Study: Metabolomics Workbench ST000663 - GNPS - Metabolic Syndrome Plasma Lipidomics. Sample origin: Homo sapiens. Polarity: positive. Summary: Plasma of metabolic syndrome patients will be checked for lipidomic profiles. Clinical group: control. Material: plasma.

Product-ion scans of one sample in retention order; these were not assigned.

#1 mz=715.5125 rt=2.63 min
184.0702	33
219.1749	14
415.2407	20
526.1998	33
566.3522	23
638.3104	61
639.3099	81
639.3211	24
655.3253	39
655.3991	80
655.4186	61
655.4421	41
655.4808	37
656.3320	49
680.4795	100
685.2527	38
698.3432	25
698.4852	93

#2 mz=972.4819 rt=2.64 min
581.2411	16
637.3036	100
654.3295	24
972.4778	16

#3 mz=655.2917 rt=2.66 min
337.0232	3
393.0854	3
525.1788	7
526.1823	11
581.2416	18
582.2450	42
637.3027	21
638.3060	100

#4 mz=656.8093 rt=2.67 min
526.1815	5
527.1846	10
582.2417	12
583.2471	42
637.3024	4
638.3061	4
639.3093	100

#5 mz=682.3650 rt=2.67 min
393.0878	1
581.2412	14
622.3405	1
637.3022	23
644.2999	1
659.2919	3
682.3604	100

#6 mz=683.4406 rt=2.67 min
163.1107	14
219.1733	50
484.2645	5
498.2187	12
525.1860	7
526.1820	17
554.2818	11
554.3092	10
581.2252	7
581.2515	10
582.2468	37
623.3372	9
638.3100	100
642.3162	6
660.3060	5
660.3244	10
660.3374	9
683.4371	42

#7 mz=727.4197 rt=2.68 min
88.1145	17
89.1182	6
184.0757	3
343.1876	10
344.1908	4
344.2135	3
545.2808	5
581.2377	6
582.2568	5
602.3104	11
637.2940	11
659.2947	7
659.3160	4
683.2946	24
697.2802	7
710.3519	15
710.3785	12
727.4095	100

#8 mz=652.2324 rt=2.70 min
184.0728	81
530.1893	22
581.2444	100
591.8087	31
637.3040	67
644.3094	65

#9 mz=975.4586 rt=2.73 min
581.2391	16
582.2401	5
637.3050	100
638.3071	39
639.3127	12
640.3118	8
641.3066	4
654.3339	19
655.3282	8
659.2832	80
660.2853	28
975.4585	58

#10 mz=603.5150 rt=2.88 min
305.2656	2
321.2617	2
322.2789	2
323.2768	35
543.3754	2
603.5168	100

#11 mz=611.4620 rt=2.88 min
85.0637	1
113.1272	4
169.0249	5
259.2002	1
267.0005	7
275.0885	8
279.2332	3
279.2485	1
280.2317	7
282.0598	1
356.0800	5
443.2701	22
491.3516	4
558.4658	14
576.4610	18
611.4652	100

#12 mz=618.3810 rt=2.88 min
88.0779	2
88.1130	49
119.0881	2
178.0239	2
184.0749	3
219.1708	5
263.1346	2
335.2152	3
337.2377	10
338.2379	5
339.2363	2
340.2562	3
400.1754	1
400.2021	4
454.1854	2
531.2838	11
600.4381	4
618.3752	100

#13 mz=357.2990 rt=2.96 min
59.0592	8
69.0690	26
85.0974	28
93.0719	30
95.0869	30
107.0878	48
121.1027	17
150.0281	13
161.0976	52
247.2466	64
251.0130	16
265.2540	100
283.2173	17
340.3585	76

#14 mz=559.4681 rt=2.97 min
119.0832	2
147.1188	7
161.1343	1
376.0934	4
429.3325	8
503.1257	24
503.1418	4
541.4835	6
542.2046	4
542.3558	11
559.4630	100

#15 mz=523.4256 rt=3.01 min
57.0724	6
71.0862	12
181.1633	10
184.0689	12
187.0361	56
237.1824	8
256.9610	6
355.2239	100
358.9890	14
369.2359	7
381.2936	24
387.3266	14
443.3306	11
469.3987	12
470.4066	44
487.4148	24
505.4276	88
506.4219	41

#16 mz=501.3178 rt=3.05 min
124.9999	12
137.1341	6
169.0301	6
369.3536	14
501.3160	100

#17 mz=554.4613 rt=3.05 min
89.0610	4
133.0850	8
177.1120	4
207.0304	6
223.0639	22
225.0422	3
266.9971	11
268.9794	3
281.0520	14
297.0843	4
299.0617	4
327.2027	8
355.0695	52
371.0999	62
519.1383	5
537.1479	6
537.4340	45
554.4602	100

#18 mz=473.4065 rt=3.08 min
59.0624	7
59.0749	2
88.1135	6
455.4011	66
473.4062	100

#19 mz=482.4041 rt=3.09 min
88.1129	7
133.0826	6
133.0903	9
177.1079	17
224.0701	23
276.0056	4
277.2990	4
283.0477	9
283.1626	13
283.1780	100
357.0533	10
419.3866	23
447.3868	40
465.3747	5
482.3997	73

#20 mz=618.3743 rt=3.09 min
88.0745	6
88.1130	21
88.1228	4
177.1088	1
282.2457	3
305.1672	2
307.1143	4
337.2415	28
531.2734	15
573.3169	30
618.3732	100

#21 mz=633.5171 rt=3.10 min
59.0614	100
88.1147	55
102.1289	21
103.0869	67
103.1268	21
229.0089	31
351.3082	95
353.1982	96
383.1842	20

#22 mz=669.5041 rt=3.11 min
59.0629	7
169.0227	2
219.1758	1
257.0781	6
319.1122	2
319.1261	3
487.3187	4
487.3327	6
501.2917	6
507.2254	11
609.3694	16
613.2724	2
633.4288	8
669.5059	100

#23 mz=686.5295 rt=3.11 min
319.1129	3
487.3034	11
501.3207	9
667.3668	6
669.3251	7
669.5048	100
686.5300	15

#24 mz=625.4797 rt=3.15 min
165.0914	30
166.0940	12
431.3895	26
432.3922	100
443.2587	4
457.2900	8
565.3467	9
565.3786	3
608.4241	15

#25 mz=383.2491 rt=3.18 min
323.2244	100
341.2357	41
383.2526	23

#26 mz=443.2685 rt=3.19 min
309.2099	55
323.2258	100
327.2227	31
339.1694	3
341.2361	55
359.2556	4
383.2479	23
401.2624	4
443.2710	52

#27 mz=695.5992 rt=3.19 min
350.3112	3
351.3078	100
580.5369	4
635.4535	14
695.5976	25

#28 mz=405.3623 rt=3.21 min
89.0629	2
97.0790	1
123.1157	1
177.1200	1
205.0786	5
321.2852	4
323.2263	12
345.2124	8
387.2697	6
405.3668	100

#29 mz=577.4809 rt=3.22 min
265.2124	3
277.2150	6
279.2299	5
371.3761	4
391.3650	5
405.3748	21
413.3444	8
419.3870	13
431.3469	4
435.3638	5
449.3625	9
463.3576	5
477.3977	5
523.4545	9
541.4708	10
559.4736	100
560.3678	4
577.4864	94

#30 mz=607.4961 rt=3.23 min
165.0922	9
219.1738	12
323.2249	88
323.2504	3
341.2376	31
359.2466	22
431.3831	25
547.2544	5
547.3694	8
589.4568	10
590.3708	30
607.4945	100

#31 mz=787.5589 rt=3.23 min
309.2108	16
327.2218	6
383.2478	8
401.2614	6
443.2674	82
461.2728	4
635.4901	7
653.5033	8
667.5135	33
727.5376	40
787.5568	100

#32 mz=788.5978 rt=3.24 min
309.2103	6
310.2137	4
328.2194	3
384.2500	5
443.2672	26
444.2709	29
589.3658	13
668.5189	15
728.5406	19
771.5748	100

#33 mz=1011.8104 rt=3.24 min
309.2095	4
653.5032	4
667.5155	100
685.5295	4
727.5331	13
951.7849	4
1011.8085	98

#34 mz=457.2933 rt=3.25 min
59.0625	1
89.0590	6
125.0029	7
169.0269	3
180.9806	6
415.0554	9
457.2917	100

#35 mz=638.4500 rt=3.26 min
59.0627	23
89.0580	2
89.0694	3
133.0879	2
301.1028	6
433.1793	2
530.3198	7
537.3322	5
582.2438	34
585.4866	3
621.4285	16
629.9305	55
629.9540	20
638.4528	100

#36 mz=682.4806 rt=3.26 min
71.0852	4
89.0667	3
324.1920	2
327.2828	13
342.2058	5
664.4877	2
673.9382	2
673.9658	29
682.4901	100

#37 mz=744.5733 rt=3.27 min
184.0704	3
545.3409	15
727.5475	100
744.5707	23

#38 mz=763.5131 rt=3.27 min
309.2091	6
309.2250	2
327.2194	12
383.2369	5
401.2448	2
401.2630	4
419.2225	8
607.4872	2
635.4927	11
653.4982	13
653.5308	3
667.5042	6
703.3375	2
703.4816	7
705.5059	5
727.5364	15
728.4614	3
763.5153	100

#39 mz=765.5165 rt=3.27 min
309.2093	4
327.2184	4
367.2828	5
383.2571	3
421.1879	3
421.2359	4
421.3334	5
421.3649	5
481.2181	6
499.2243	6
635.5029	3
653.5132	4
655.5109	2
705.4238	3
705.4660	19
727.5425	3
729.5309	5
765.5125	100

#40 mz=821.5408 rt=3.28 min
219.1763	9
294.1093	16
368.1827	11
400.1471	7
456.2154	14
506.1878	40
562.2579	38
586.3299	7
586.3647	11
618.3171	96
674.3737	28
674.4119	5
730.4194	7
730.4397	8
748.4430	12
804.4836	5
804.5161	67
821.5390	100

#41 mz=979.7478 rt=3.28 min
355.2301	14
634.4196	9
635.3679	14
635.4539	100
638.7835	3
919.6410	11
919.6886	6
943.4770	5
962.5972	4
962.6440	22
962.6878	5
979.7424	62

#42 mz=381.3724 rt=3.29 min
57.0719	21
150.0262	17
172.9418	55
260.9583	60
323.2270	100
364.3477	53

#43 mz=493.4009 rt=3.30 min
98.9844	8
143.0082	28
251.0441	20
307.1017	48
308.1087	33
311.1862	9
311.2014	40
325.2040	9
325.2190	32
363.1687	22
364.1605	8
364.1763	12
419.2451	9
420.2389	34
430.1049	22
475.3833	14
476.1729	23
476.3014	100

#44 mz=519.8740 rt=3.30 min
133.0814	11
357.2050	35
461.3565	100
501.4169	42
501.4690	63

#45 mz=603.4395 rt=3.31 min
166.0227	3
305.2686	1
323.2713	6
341.2674	1
355.2813	5
385.1991	2
421.2308	11
421.2631	1
435.2523	6
439.2159	7
457.2109	5
481.2126	2
481.2305	4
499.2065	3
501.2178	2
543.2238	1
543.3812	2
603.4353	100

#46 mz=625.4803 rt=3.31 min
89.0595	2
125.0002	2
165.0889	5
166.0946	1
231.0592	1
257.0745	1
275.0894	9
431.3845	2
432.3897	13
443.2744	8
457.2903	9
521.2040	5
563.2248	2
565.3933	2
565.4113	2
608.4117	2
623.4650	1
625.4795	100

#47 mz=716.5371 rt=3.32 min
184.0710	3
227.1260	4
397.2221	8
415.2372	5
511.3961	9
657.3284	4
681.4894	9
699.3683	3
699.5145	100
716.5294	32

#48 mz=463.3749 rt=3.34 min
131.0826	7
132.0840	5
139.0846	8
177.0893	5
179.0660	5
181.0952	5
193.0923	8
207.1091	17
208.1150	6
209.1218	14
210.1265	13
237.1631	58
238.1658	87
248.1650	6
403.3571	27
417.3709	6
445.3700	51
463.3735	100

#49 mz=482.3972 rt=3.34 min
89.0622	25
133.0872	17
167.0497	5
177.1165	50
225.0664	23
283.1783	100
299.0837	7
323.2466	14
367.2756	14
422.1651	23
465.3778	57

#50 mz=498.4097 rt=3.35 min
137.0578	3
151.0795	3
177.0895	12
179.0737	4
181.0866	3
385.3479	8
399.3626	4
403.3573	15
417.3810	6
427.3395	4
427.3631	7
445.3658	59
461.8970	3
463.3784	100
481.3849	12
489.8500	8

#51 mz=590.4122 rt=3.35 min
119.0845	6
133.0659	8
161.1323	21
177.0904	40
263.1266	4
305.1704	4
307.1196	14
397.1941	4
447.2375	4
460.3847	4
573.3199	100

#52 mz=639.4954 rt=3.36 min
59.0639	11
60.0602	1
60.0667	1
89.0581	1
133.0839	1
231.0586	2
241.2088	3
257.0790	1
275.0908	10
401.1997	1
457.2960	24
579.3618	9
630.4343	11
630.9252	8
630.9647	3
639.4950	100

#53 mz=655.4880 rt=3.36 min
353.1875	3
354.1935	6
582.2487	7
582.2737	5
582.2911	3
595.4028	6
637.3406	4
638.3453	100
655.4937	11

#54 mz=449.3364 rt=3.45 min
59.0626	81
173.0852	3
241.0638	3
369.3064	4
389.0701	8
449.3335	100

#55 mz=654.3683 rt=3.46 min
353.1853	6
581.2754	14
637.3375	100
654.3645	14

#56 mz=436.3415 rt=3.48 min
85.0991	8
139.1094	7
149.0222	61
167.0285	19
289.9847	38
391.2780	100
391.2940	23
418.3740	6

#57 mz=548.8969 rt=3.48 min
81.0731	4
95.0852	5
119.0848	7
137.1472	10
191.1749	5
215.1833	7
251.1983	24
263.1307	15
279.2324	35
412.3725	10
419.3187	15
449.2788	8
488.3444	11
495.4143	5
531.2791	12
531.3217	11
531.4440	100
548.8994	30

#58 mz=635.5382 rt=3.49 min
59.0628	33
220.1754	14
276.0922	36
299.2112	21
355.2100	49
387.9168	6
506.1882	28
575.1625	30
575.3521	22
575.3841	100
593.3893	30
600.3145	23
617.4385	23
618.3286	23
618.4127	23

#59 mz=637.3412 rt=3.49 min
165.0263	4
229.0951	1
241.0593	2
297.1227	4
353.1931	11
525.2145	5
581.2770	24
628.9516	9
637.3331	100

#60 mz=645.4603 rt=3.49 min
89.0593	3
177.1085	6
383.3370	3
463.2984	7
633.4011	6
636.9435	100
645.4684	62

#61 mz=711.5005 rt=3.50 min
89.0640	4
607.2277	7
649.3311	11
651.3574	11
702.9647	12
702.9930	62
711.4938	100

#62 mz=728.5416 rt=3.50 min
184.0728	19
275.0844	6
543.4094	4
545.3242	7
683.5195	15
711.5089	100
728.5447	32

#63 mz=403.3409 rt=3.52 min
83.0535	6
280.9218	22
385.3282	100
385.3558	19
403.3451	78

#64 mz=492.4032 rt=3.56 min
60.0834	4
102.1282	100
175.1002	5
251.0491	16
307.1091	23
325.2143	8
363.1690	55
419.2365	32
475.2973	56
475.3441	5
492.4089	42

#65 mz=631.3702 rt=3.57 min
219.1742	73
223.0656	18
269.0048	7
342.0102	21
343.0197	11
358.0598	10
358.0774	8
371.1020	27
372.1136	14
373.1028	27
374.1084	11
413.2639	14
422.9959	12
527.1722	10
571.3887	14
613.4002	42
622.4517	29
631.3661	100

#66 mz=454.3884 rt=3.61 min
141.0892	3
149.0228	8
171.1044	5
235.2439	3
279.2326	7
301.1419	6
401.3393	22
413.2657	100
419.3482	21
437.3563	20
454.3833	5

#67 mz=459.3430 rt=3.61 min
69.0444	2
190.9466	4
251.0118	8
256.9733	4
459.3401	100

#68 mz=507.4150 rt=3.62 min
57.0721	4
57.0862	5
71.0860	7
85.1045	15
98.9846	16
143.0119	30
301.1050	9
322.0279	3
325.2133	67
489.8433	12
498.3543	4
498.3732	22
498.8601	4
498.8763	26
507.4156	100

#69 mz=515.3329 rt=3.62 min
319.1106	14
323.2270	10
420.3539	4
459.2050	4
471.3455	64
480.3766	8
497.8740	21
506.3802	67
515.3377	100

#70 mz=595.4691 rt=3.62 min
89.0588	1
124.9995	1
133.0854	2
169.0277	1
187.0337	2
231.0631	15
279.2387	1
406.3816	1
413.2641	26
414.9574	1
475.3077	1
542.4678	3
559.4780	1
560.4746	3
578.4866	2
593.5707	2
595.4696	100

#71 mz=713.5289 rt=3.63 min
57.0734	1
59.0640	1
99.1163	1
213.2540	2
219.1766	1
220.1692	2
221.1786	1
397.3804	2
457.2896	1
653.2111	4
696.5167	4
696.5359	2
713.5336	100

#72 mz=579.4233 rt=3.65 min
57.0720	3
71.0894	8
85.1003	4
133.0870	9
169.0215	3
257.0734	4
363.1454	6
471.2843	5
495.2288	4
521.2361	4
539.2603	4
561.4836	7
562.3354	4
562.3951	19
565.2543	4
570.9085	100
571.4072	6
579.4269	66

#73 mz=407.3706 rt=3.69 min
151.1269	1
224.0582	3
263.2532	3
365.3294	3
366.3210	18
366.3518	1
389.3625	14
390.1173	2
407.3680	100

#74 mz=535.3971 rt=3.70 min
57.0742	7
71.0881	6
85.1056	5
89.0597	6
99.1197	3
125.0000	4
133.0861	3
169.0317	4
407.1587	6
414.9559	8
427.2704	17
517.4370	7
518.3651	20
521.2390	4
526.8796	100
535.3911	33
